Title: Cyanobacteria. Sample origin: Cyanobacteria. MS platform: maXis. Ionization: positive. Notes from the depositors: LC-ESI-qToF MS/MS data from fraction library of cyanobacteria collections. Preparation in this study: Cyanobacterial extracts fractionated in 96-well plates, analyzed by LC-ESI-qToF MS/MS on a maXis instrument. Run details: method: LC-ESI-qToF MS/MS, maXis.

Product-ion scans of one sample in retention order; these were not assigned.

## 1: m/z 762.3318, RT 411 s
195.141,1448
224.054,1379
227.121,1288
254.156,1793
339.154,1793
387.199,1288
456.234,1356
521.200,2000
554.793,1356
576.245,1586
677.279,2391
678.286,1609
679.274,1448
718.308,1426
740.395,1862
741.375,1541
742.384,1609
744.342,1471
748.355,5332
749.368,1724
758.365,1426
762.333,10000

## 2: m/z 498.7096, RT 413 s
138.079,1041
205.107,813
271.069,813
289.050,956
295.093,898
320.124,813
323.102,784
336.132,799
339.108,870
345.125,1184
355.131,2639
356.140,1327
366.143,870
371.146,856
381.148,1184
389.155,10000
389.658,6089
390.155,3025
390.659,1498
391.666,813
487.744,856
498.711,8232

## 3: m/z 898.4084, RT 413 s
154.120,729
351.127,758
363.150,699
480.236,699
579.211,699
618.308,699
647.268,914
648.272,875
679.302,816
766.298,1050
780.312,681
798.305,797
848.375,1438
849.385,855
868.385,690
880.407,739
881.396,1030
884.540,855
894.422,681
895.450,855
896.474,758
898.410,10000

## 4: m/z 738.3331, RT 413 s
186.055,870
190.126,804
251.109,1476
284.168,764
338.182,922
358.156,1515
366.167,1172
402.148,856
404.141,870
489.188,948
505.206,1054
609.798,790
616.309,1265
720.324,10000
721.327,2952
722.332,3069
723.325,1976
724.325,1251
724.387,751
725.316,1251
736.312,1449
738.334,5020

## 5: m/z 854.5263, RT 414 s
188.126,853
198.113,812
283.162,1038
290.247,9546
291.249,1415
424.359,1121
460.325,1013
486.311,1222
488.307,845
504.323,1121
506.321,837
518.339,912
527.419,1255
607.382,1532
609.384,879
760.492,845
804.493,1238
806.495,1029
836.519,3699
837.520,2318
838.512,1624
854.526,10000

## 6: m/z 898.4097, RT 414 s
172.027,1161
239.027,922
281.081,1086
331.132,1212
335.127,1262
394.095,821
430.140,934
511.187,884
585.266,922
611.303,833
617.302,1073
709.364,833
756.266,884
766.299,1427
786.370,846
798.320,821
848.425,934
849.380,934
850.384,997
880.403,2766
881.423,1288
898.412,10000

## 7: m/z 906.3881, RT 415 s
172.044,322
241.121,338
339.161,317
353.151,433
401.170,307
687.311,354
787.299,322
805.331,333
806.312,581
844.370,793
845.379,433
862.389,307
876.423,396
888.366,412
889.379,301
889.501,333
892.472,349
893.912,333
902.458,560
904.432,417
904.539,349
906.378,10000

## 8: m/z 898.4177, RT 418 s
211.110,1111
240.083,1097
249.146,1227
296.106,1154
444.164,1241
629.280,1227
663.295,1270
757.412,2986
758.421,1111
793.396,3174
794.393,1646
795.392,2842
824.490,1313
842.471,1746
848.374,1111
853.424,1169
878.437,1976
880.396,1458
880.431,2092
881.402,1198
882.439,1212
896.457,10000

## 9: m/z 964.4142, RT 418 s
116.069,638
230.151,416
398.230,395
431.182,499
664.232,818
673.288,402
741.332,450
747.297,374
775.360,534
776.358,457
794.594,360
864.323,471
902.413,374
942.476,395
943.489,409
944.482,367
947.389,402
960.498,478
961.507,659
962.400,2849
962.492,714
964.419,10000

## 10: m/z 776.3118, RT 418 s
114.095,966
120.064,966
137.094,948
166.095,1000
198.136,948
321.130,1138
321.158,1017
478.158,1638
517.191,1086
617.297,1483
623.283,983
639.333,1086
645.366,1052
665.270,1310
693.980,1293
740.371,1138
745.292,1172
756.385,1965
758.380,1000
759.304,983
774.321,2379
776.309,10000

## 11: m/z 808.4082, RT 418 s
148.079,1464
197.101,1155
198.110,1855
267.172,1547
291.135,1567
374.213,1464
413.504,1237
543.276,1257
545.266,1320
572.287,1505
652.768,1257
740.349,1216
743.387,1547
790.399,10000
791.407,4021
792.400,6226
793.384,2227
794.243,1403
794.396,1464
806.345,1320
806.397,1484
808.407,8330

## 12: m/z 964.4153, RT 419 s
164.026,650
428.235,650
543.261,628
566.270,584
573.311,595
617.315,771
673.281,782
681.257,595
734.396,584
845.399,617
864.307,639
889.451,628
918.201,573
945.527,760
946.421,650
947.430,617
950.510,683
960.476,595
961.482,738
962.408,1840
962.476,683
964.414,10000

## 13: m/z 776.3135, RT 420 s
126.100,3542
264.116,3611
264.172,3750
265.069,3333
307.131,3264
362.216,3818
405.222,3611
585.261,4236
637.398,3333
691.269,4514
692.285,4167
714.295,3682
727.278,3750
732.289,4722
732.472,3472
755.367,3958
758.370,5210
760.356,4375
762.317,3818
774.341,10000
774.433,3818
776.324,8750

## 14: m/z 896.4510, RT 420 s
149.131,661
249.147,795
276.163,707
296.111,714
381.164,841
616.336,995
757.410,1676
758.420,654
793.388,1115
794.395,807
795.386,1115
842.469,807
843.480,567
856.470,668
860.472,1208
861.483,561
862.472,694
876.444,534
878.443,941
880.430,701
894.451,594
896.454,10000

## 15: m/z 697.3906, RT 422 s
167.120,391
226.138,391
226.950,356
270.183,419
283.098,405
317.066,363
416.655,363
433.254,593
453.280,579
503.324,363
550.318,746
551.326,489
553.958,363
555.276,446
641.262,489
645.344,446
682.346,1521
683.344,795
683.364,984
695.305,384
695.370,956
697.392,10000

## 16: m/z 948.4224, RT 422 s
553.193,761
613.229,981
733.301,697
750.259,1200
778.264,1135
849.347,955
886.431,1135
908.441,774
927.492,942
928.463,826
928.523,1329
930.393,761
930.481,903
931.468,903
932.404,1084
944.441,826
944.504,826
945.006,891
945.447,942
945.520,955
946.436,761
948.424,10000

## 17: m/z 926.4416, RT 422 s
377.167,673
379.158,483
390.162,497
521.202,483
539.200,575
660.310,526
675.299,630
676.307,575
789.986,603
808.346,918
888.517,518
908.425,518
909.406,834
910.428,540
910.506,1184
922.005,10000
922.393,1311
923.009,6123
923.399,981
924.014,1345
924.386,1093
926.440,3342

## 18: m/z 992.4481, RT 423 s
169.068,732
362.189,717
384.155,732
426.264,761
475.185,790
488.232,732
495.204,717
761.401,834
773.344,834
791.349,864
800.422,820
829.349,981
920.477,732
960.421,761
972.498,732
974.442,776
975.495,761
978.488,1186
988.509,1273
989.513,864
990.463,1669
992.447,10000

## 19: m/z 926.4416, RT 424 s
141.143,581
217.129,571
369.047,601
377.173,1072
675.305,862
789.980,882
862.445,591
880.456,621
908.443,1052
909.461,631
910.428,1212
912.500,671
922.009,10000
922.096,581
922.398,3867
923.010,6304
923.403,2876
923.598,601
923.873,591
924.005,892
924.388,1512
926.443,4819

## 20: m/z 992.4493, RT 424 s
124.043,1165
181.155,1165
244.131,1377
256.138,1271
359.173,2076
409.200,1165
474.166,1229
524.200,1504
558.365,1165
728.333,1271
922.409,1716
922.426,1504
926.429,1187
940.426,2224
944.420,1271
945.428,1970
958.452,2437
973.466,1377
978.502,1970
988.426,1462
990.454,3665
992.453,10000

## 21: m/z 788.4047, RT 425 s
171.120,839
188.128,839
198.109,839
222.148,839
245.128,660
283.164,928
312.181,767
401.194,687
495.226,910
497.213,758
630.322,731
692.331,829
767.340,874
768.382,2141
769.369,1489
770.397,10000
771.399,4961
772.396,5005
773.405,1553
774.379,740
786.401,1044
788.408,3389

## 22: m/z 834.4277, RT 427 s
116.069,931
377.231,687
414.244,710
432.253,1013
440.239,739
451.263,710
468.225,1190
486.239,1124
768.368,768
784.398,1958
785.387,820
786.389,1256
812.253,732
814.218,768
814.344,776
816.418,10000
817.422,6465
818.415,5522
819.415,2233
820.412,1442
832.416,702
834.427,8447

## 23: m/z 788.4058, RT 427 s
116.072,1443
184.101,1126
185.088,1456
208.135,1208
239.137,1263
264.118,1538
310.177,1195
324.184,1318
330.146,1278
332.155,1305
348.167,1154
479.282,1333
630.331,1333
668.381,1099
767.374,1195
768.384,3022
769.382,2197
770.395,10000
771.398,3984
772.399,3625
774.384,1085
788.405,3394

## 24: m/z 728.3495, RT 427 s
104.070,1143
198.105,1059
208.099,722
264.166,710
296.160,1372
334.154,1492
335.158,722
378.141,1119
380.144,1011
481.207,1179
511.236,686
548.268,951
678.317,686
708.345,2443
710.342,10000
710.858,674
711.341,2395
712.346,2600
713.329,927
714.348,1119
726.365,951
728.354,1625

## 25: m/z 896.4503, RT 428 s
184.096,5645
185.056,4219
187.141,3809
263.064,5103
270.151,4626
285.158,3877
363.179,3743
438.255,3809
438.309,4014
585.295,4353
661.272,4558
757.417,3877
848.366,6191
852.414,4082
876.454,6733
877.462,5239
878.433,8027
880.445,3877
892.451,4558
893.452,7959
894.450,10000
896.452,6733

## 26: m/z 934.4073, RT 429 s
265.043,668
395.173,646
426.897,714
488.839,589
508.288,589
682.301,578
733.302,725
736.246,917
822.278,578
826.405,691
842.307,657
872.469,1087
912.428,668
914.401,691
914.483,679
916.397,702
917.387,883
929.429,657
930.422,679
932.410,679
932.522,1155
934.414,10000

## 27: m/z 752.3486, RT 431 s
116.070,1107
157.104,1450
237.114,797
250.122,786
253.120,764
268.132,897
322.175,853
324.193,1096
386.149,1163
387.143,1163
387.681,775
404.157,1306
418.179,1185
422.173,753
519.222,1207
638.364,753
734.340,10000
735.344,4529
736.344,2581
737.348,2480
738.321,786
752.347,3057

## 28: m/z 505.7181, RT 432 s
154.121,564
296.095,379
302.076,463
321.097,425
331.097,374
337.113,316
346.119,450
362.140,1622
363.146,1014
371.144,801
387.160,1187
387.659,474
388.161,448
396.164,10000
396.666,4260
397.163,2332
397.664,980
398.161,486
505.719,4304

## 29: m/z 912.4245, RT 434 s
265.140,605
345.140,680
363.154,591
396.168,505
489.182,711
561.197,508
599.285,474
643.278,862
661.293,574
757.276,536
780.305,814
781.318,467
812.334,1000
813.343,501
862.387,1377
863.389,680
881.407,563
882.408,515
894.418,2377
895.413,1765
910.416,687
912.425,10000

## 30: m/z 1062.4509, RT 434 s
575.117,324
607.151,307
611.177,523
612.188,311
713.276,527
775.354,1924
776.356,1089
777.356,402
870.343,834
972.422,592
973.424,640
974.422,406
994.464,10000
995.467,5420
996.469,2732
996.589,320
997.478,1522
998.459,627
1016.434,536
1062.451,1301

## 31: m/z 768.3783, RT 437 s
152.113,1333
188.126,1912
269.114,1444
309.125,1267
364.189,2045
378.214,2200
401.181,2067
422.206,1578
523.232,1578
565.267,1511
680.909,1422
748.352,7466
749.360,2512
750.364,10000
751.360,2932
752.359,4111
754.402,7046
755.413,1956
764.342,3245
764.406,1622
765.355,4221
766.357,5669

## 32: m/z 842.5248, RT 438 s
226.953,939
287.160,873
290.245,1103
292.262,3613
294.267,1037
434.258,851
462.340,928
488.326,1201
506.336,1332
530.430,1103
591.382,1212
609.399,961
695.318,1026
792.496,1473
793.480,1670
822.415,1354
824.391,939
824.513,1495
825.518,1572
826.514,2676
840.369,961
842.528,10000

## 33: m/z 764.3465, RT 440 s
242.101,258
339.157,324
398.194,341
430.217,347
466.194,275
495.182,321
505.228,238
518.242,453
564.239,238
608.274,390
651.264,751
653.263,225
667.296,261
685.360,304
708.286,321
710.352,357
720.316,393
728.373,493
729.376,549
748.348,589
749.362,360
764.348,10000

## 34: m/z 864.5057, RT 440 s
180.073,857
180.100,895
215.107,1010
290.243,1982
298.126,1343
383.179,844
397.206,793
501.297,767
761.447,3594
762.448,2800
763.448,2812
764.440,959
778.323,754
844.449,1880
845.433,1522
846.463,1458
846.503,2455
847.489,1471
848.500,1995
862.463,1266
862.534,857
864.508,10000

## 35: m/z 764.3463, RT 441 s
255.158,262
280.119,266
321.145,296
339.154,331
468.190,327
518.251,284
608.279,391
651.258,378
708.292,352
714.329,400
720.313,378
721.310,305
728.371,593
729.362,550
742.402,378
744.391,288
746.337,602
748.343,868
749.355,305
750.370,808
762.330,550
764.348,10000

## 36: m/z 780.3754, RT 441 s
105.068,1329
192.098,1234
230.152,1028
248.132,1250
269.180,1155
537.204,1930
592.220,1171
675.268,1140
677.260,1725
693.265,2057
694.269,1741
695.274,2659
760.357,1978
761.356,2373
762.370,6250
763.356,2437
764.371,3354
765.350,1393
766.371,1361
768.380,4177
773.397,1060
778.325,10000

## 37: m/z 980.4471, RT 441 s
244.134,1639
293.137,1316
608.267,1802
617.328,2125
618.338,1917
663.236,1639
664.231,1593
745.354,1362
761.340,1802
763.344,1339
778.347,1432
800.426,2795
928.046,1362
960.503,1525
964.537,2910
965.506,1362
965.521,2009
966.520,1848
976.444,1917
977.410,3740
978.428,6328
980.448,10000

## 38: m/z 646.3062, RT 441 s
199.105,1663
214.122,1160
224.046,4399
226.081,1576
244.129,2189
258.142,1488
276.156,2690
280.109,2800
281.139,1116
299.160,1204
308.182,1182
441.770,1116
499.701,1160
593.193,1138
610.756,1204
625.312,1204
628.300,10000
629.302,2998
630.303,4968
631.282,2275
632.789,1116
646.310,2231

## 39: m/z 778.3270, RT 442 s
138.089,485
174.118,472
184.094,503
537.208,696
675.256,671
678.262,547
693.274,1323
694.278,522
695.272,571
744.310,609
757.387,739
758.391,627
759.392,478
760.354,1876
761.351,1466
762.367,2341
763.365,845
764.369,665
775.384,627
776.340,478
776.382,590
778.328,10000

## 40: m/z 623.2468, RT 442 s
91.129,743
230.103,657
249.128,657
352.906,694
398.949,570
409.681,632
418.062,620
443.868,682
489.182,867
491.220,793
492.204,756
507.194,1165
547.233,1152
549.207,1326
552.227,620
563.223,991
564.245,880
565.237,657
618.339,582
619.431,867
620.461,1239
623.250,10000

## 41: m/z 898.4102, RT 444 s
359.150,523
377.172,804
378.172,454
409.197,458
510.221,418
615.297,390
728.245,406
766.305,523
798.324,406
802.390,656
834.407,547
848.370,699
852.420,836
853.428,386
878.385,893
879.391,595
880.401,1178
881.400,567
882.432,631
896.402,475
896.459,535
898.412,10000

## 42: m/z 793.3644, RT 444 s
156.103,201
184.096,164
401.258,164
401.305,183
462.207,170
521.347,164
527.165,161
528.304,179
635.289,176
691.293,944
692.299,474
693.300,331
772.382,176
774.374,393
775.374,241
776.370,560
777.383,183
778.405,322
779.342,226
789.372,170
790.213,195
793.364,10000

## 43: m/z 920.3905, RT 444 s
377.173,278
503.210,300
508.233,384
677.972,679
719.286,451
789.987,435
819.339,304
820.320,523
821.299,274
822.280,291
858.399,629
859.393,506
888.356,456
891.385,270
902.380,536
902.434,312
904.438,278
905.448,329
918.058,278
918.385,262
918.561,278
920.393,10000

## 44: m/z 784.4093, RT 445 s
116.069,1156
152.103,1119
154.086,1181
199.110,1082
208.134,1710
280.108,1512
284.160,1132
322.205,1292
324.231,1512
352.222,1082
368.220,1365
404.198,1771
519.248,1205
762.371,1107
764.378,2227
766.400,10000
767.403,5991
768.393,5229
769.401,2103
770.399,1525
782.385,1082
784.414,3640

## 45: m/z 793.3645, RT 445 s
202.094,299
268.094,299
361.202,333
362.190,406
428.180,406
445.202,344
479.233,299
552.339,293
663.247,389
691.294,1183
692.296,423
693.301,502
774.368,913
774.462,299
775.369,411
776.378,1026
777.365,367
778.396,434
780.381,378
790.346,513
791.349,321
793.364,10000

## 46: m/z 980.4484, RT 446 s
337.865,866
649.217,2107
651.208,1198
740.400,938
761.339,6929
762.341,4517
763.335,1862
764.356,1385
848.440,851
880.480,866
944.533,895
960.481,938
961.384,1169
962.432,1299
964.471,1500
975.504,1428
976.424,1847
976.514,909
978.395,1313
978.410,2454
978.513,2424
980.450,10000

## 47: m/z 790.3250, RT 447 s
165.081,1103
178.050,1103
210.108,1213
249.081,1709
299.170,1489
335.158,1802
634.260,1729
639.259,1599
734.265,1103
735.276,1323
746.299,1140
768.401,1526
769.389,1912
770.385,1581
774.375,1562
775.360,2021
776.367,1471
777.363,1177
786.445,1103
787.406,1434
788.420,1177
790.331,10000

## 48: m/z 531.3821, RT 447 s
102.055,1088
120.067,1300
134.103,1109
163.115,1024
172.080,1066
242.103,1045
254.091,1066
320.104,1088
351.651,1194
395.153,1130
413.671,1088
431.179,1428
431.209,1172
432.111,1151
463.669,1109
502.677,1109
504.728,1066
511.510,1151
516.234,1642
518.219,1151
524.219,1215
531.383,10000

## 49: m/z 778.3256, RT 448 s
537.203,1013
574.206,579
593.232,411
613.271,455
637.217,433
649.253,385
675.259,1294
676.263,688
677.263,677
693.273,3096
694.281,1770
695.275,1581
696.275,590
734.294,547
756.392,487
758.370,645
760.349,379
762.369,1559
763.366,612
764.372,590
766.417,357
778.328,10000

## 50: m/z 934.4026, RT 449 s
577.238,812
594.338,632
639.247,1174
640.248,1129
642.240,632
657.254,1095
718.332,700
731.281,812
834.329,1478
834.370,937
835.306,801
875.429,847
890.372,711
913.479,937
916.400,722
918.384,959
930.406,869
930.518,835
931.446,824
932.393,9795
932.555,1106
934.401,10000

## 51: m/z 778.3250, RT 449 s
226.949,261
362.193,185
475.201,192
519.195,259
537.202,434
538.201,215
594.214,190
631.271,178
675.263,779
676.269,338
677.261,247
678.267,271
693.272,1445
694.274,500
695.274,616
696.277,370
734.298,264
762.368,538
763.371,338
764.378,316
776.360,259
778.328,10000

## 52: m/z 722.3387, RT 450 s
106.066,584
245.110,541
304.166,1276
306.191,663
312.078,800
332.165,851
342.159,757
368.142,1572
369.146,519
370.138,1514
386.150,865
387.162,728
471.205,598
491.213,663
672.310,685
704.328,10000
705.331,4131
706.329,2883
707.328,815
708.361,1975
709.365,526
722.338,908

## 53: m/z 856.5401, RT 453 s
110.059,3149
188.119,1248
193.119,1234
280.109,1174
290.248,1396
292.262,2927
293.263,1396
312.186,1278
407.342,981
427.374,1040
488.321,1664
490.317,1531
506.342,1694
508.362,1010
628.296,995
806.511,1931
811.512,1278
838.528,2273
839.541,1545
854.408,1620
854.534,3062
856.540,10000

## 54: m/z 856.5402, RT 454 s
104.069,1066
110.060,1287
292.262,4521
293.269,1103
304.190,1605
310.275,1005
407.336,1066
452.359,1115
462.339,1091
488.326,1384
490.325,1017
506.336,1936
609.401,2120
611.404,1299
806.509,2181
838.538,1875
839.531,2390
840.536,2340
841.506,1213
841.550,1410
854.455,1030
856.541,10000

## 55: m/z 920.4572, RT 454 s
154.124,1577
346.142,1317
366.157,1268
454.959,1431
458.195,1171
545.958,1138
565.958,1366
677.971,2130
696.330,1219
789.979,4277
790.988,1610
821.368,1284
902.450,2179
903.452,1187
904.454,1219
905.440,1528
906.399,1203
915.421,1577
916.428,7705
917.423,5220
918.437,1431
920.450,10000

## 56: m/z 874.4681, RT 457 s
290.246,7993
293.266,2500
306.124,2183
318.284,2078
452.346,2324
462.348,2394
506.341,2957
549.221,2078
603.357,2289
609.387,2500
773.456,2218
775.459,6406
776.463,3767
826.458,3064
838.449,2781
858.475,10000
859.470,3274
860.485,4297
860.501,4014
861.509,2993
870.548,2253
874.468,6973

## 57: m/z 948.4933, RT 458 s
123.081,3859
189.131,5115
203.140,7004
253.178,4643
279.168,6219
288.153,3859
380.008,3937
485.224,4093
508.234,4249
587.354,4803
720.377,4249
733.305,4093
816.447,3937
847.376,4249
865.503,4249
886.433,4331
895.442,4331
927.504,4643
930.487,5510
933.505,5275
934.432,4643
946.420,10000

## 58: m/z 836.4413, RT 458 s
147.080,930
348.185,876
387.150,865
404.257,1036
432.249,1315
440.233,994
554.292,865
603.312,897
623.335,919
624.286,919
647.378,876
768.394,940
786.407,1410
787.420,865
788.402,1517
818.432,10000
819.439,4883
820.430,3193
821.428,1956
822.434,1079
834.382,1218
836.443,8652

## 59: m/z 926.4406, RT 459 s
395.174,526
428.330,526
489.185,626
539.228,559
668.333,475
690.315,475
789.992,642
796.310,834
876.410,701
877.407,517
906.472,500
908.433,1802
910.456,517
912.487,467
922.011,10000
922.391,851
923.011,5947
923.436,834
924.013,1059
924.418,509
924.496,601
926.436,2720

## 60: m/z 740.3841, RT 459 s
173.095,1137
176.148,1179
296.246,1200
324.234,1221
342.203,1242
347.146,1389
350.212,2527
382.229,1179
386.181,2295
489.249,1578
498.145,1158
522.716,1137
561.361,1200
660.838,1179
718.343,1137
722.380,10000
723.374,2358
724.379,4653
725.369,2126
726.379,1453
727.370,1473
740.384,4485

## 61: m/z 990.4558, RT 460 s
154.122,1212
188.018,1731
305.168,1075
367.118,1273
385.126,1075
677.345,1100
721.313,1508
748.326,964
775.352,6660
776.355,2595
894.405,1248
908.424,1149
940.427,3770
941.433,2175
942.432,1038
958.433,3906
959.440,1768
960.440,1335
961.448,1298
986.498,2052
988.500,2373
990.460,10000

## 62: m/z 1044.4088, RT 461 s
127.053,458
288.921,508
326.117,424
375.178,466
431.176,492
445.160,483
530.227,424
665.347,475
766.313,432
844.410,415
856.458,432
918.468,466
932.446,983
933.452,949
964.420,703
965.420,424
982.425,483
998.445,559
1030.468,779
1040.519,492
1042.514,619
1044.412,10000

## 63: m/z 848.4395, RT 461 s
116.072,1030
313.180,1071
404.265,1138
468.228,908
469.231,1504
470.227,1003
488.237,826
523.945,975
599.292,1003
762.436,867
794.448,881
798.395,1355
799.413,2303
800.405,1097
801.391,813
808.000,1735
829.391,813
830.435,7983
831.440,3862
832.427,7031
833.429,2452
848.442,10000
